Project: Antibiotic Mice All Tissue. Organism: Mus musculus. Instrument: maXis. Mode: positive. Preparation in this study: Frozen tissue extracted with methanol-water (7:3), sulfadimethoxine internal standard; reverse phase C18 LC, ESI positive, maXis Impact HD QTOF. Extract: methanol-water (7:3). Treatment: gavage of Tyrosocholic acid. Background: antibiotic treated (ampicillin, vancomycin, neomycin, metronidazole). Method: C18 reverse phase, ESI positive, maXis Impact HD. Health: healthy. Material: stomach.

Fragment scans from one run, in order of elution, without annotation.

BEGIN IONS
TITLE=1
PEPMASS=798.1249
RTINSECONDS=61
131.053 35
159.025 31
160.074 999
161.077 228
177.098 110
179.062 41
291.097 44
325.124 44
367.095 31
622.021 47
END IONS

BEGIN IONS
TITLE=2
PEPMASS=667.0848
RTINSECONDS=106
149.951 56
204.092 68
275.114 73
498.948 51
540.008 259
621.964 100
622.031 999
623.036 144
624.033 68
END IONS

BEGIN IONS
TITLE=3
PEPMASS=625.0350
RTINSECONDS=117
393.971 60
413.974 39
455.987 51
475.995 31
477.989 74
540.006 185
541.005 29
558.015 48
622.028 999
623.032 296
END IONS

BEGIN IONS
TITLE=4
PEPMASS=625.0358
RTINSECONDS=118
393.971 35
415.976 24
455.986 38
475.994 35
477.991 47
540.005 119
541.006 28
558.017 44
622.030 999
623.033 258
END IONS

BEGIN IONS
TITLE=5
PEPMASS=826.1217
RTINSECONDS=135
68.928 23
159.093 30
188.071 517
189.075 30
205.096 167
206.098 32
421.213 23
622.028 999
623.024 192
624.034 49
END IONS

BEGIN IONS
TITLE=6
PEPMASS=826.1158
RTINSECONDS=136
144.078 14
146.059 42
188.070 504
189.074 88
205.097 220
206.100 41
622.028 999
623.029 131
624.033 20
644.004 14
END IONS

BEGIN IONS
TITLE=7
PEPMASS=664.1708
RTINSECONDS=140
177.033 199
184.095 153
293.102 450
437.152 999
438.151 233
439.154 220
566.193 573
567.192 261
622.038 303
664.168 303
END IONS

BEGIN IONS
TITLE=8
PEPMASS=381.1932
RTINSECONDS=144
110.072 68
116.074 46
136.062 153
162.081 48
188.053 139
192.051 92
206.069 187
234.047 124
234.072 90
252.079 999
END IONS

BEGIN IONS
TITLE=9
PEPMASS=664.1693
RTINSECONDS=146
177.034 261
184.096 129
254.060 111
293.097 251
437.152 999
438.154 183
566.195 672
567.202 232
568.190 170
664.171 168
END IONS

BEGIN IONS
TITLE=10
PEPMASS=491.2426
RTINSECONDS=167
120.080 285
129.102 157
167.079 176
177.102 116
201.120 143
207.114 999
228.099 122
235.108 160
240.127 122
242.107 272
END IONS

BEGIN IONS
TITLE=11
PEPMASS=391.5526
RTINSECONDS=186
129.104 320
136.074 274
143.119 730
147.113 321
185.103 175
226.154 143
237.135 156
244.167 999
254.160 249
365.192 258
END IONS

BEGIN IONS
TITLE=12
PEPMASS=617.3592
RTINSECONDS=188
86.092 231
129.103 751
136.069 380
201.119 287
356.174 250
357.165 270
399.236 386
415.967 240
540.004 358
617.353 999
END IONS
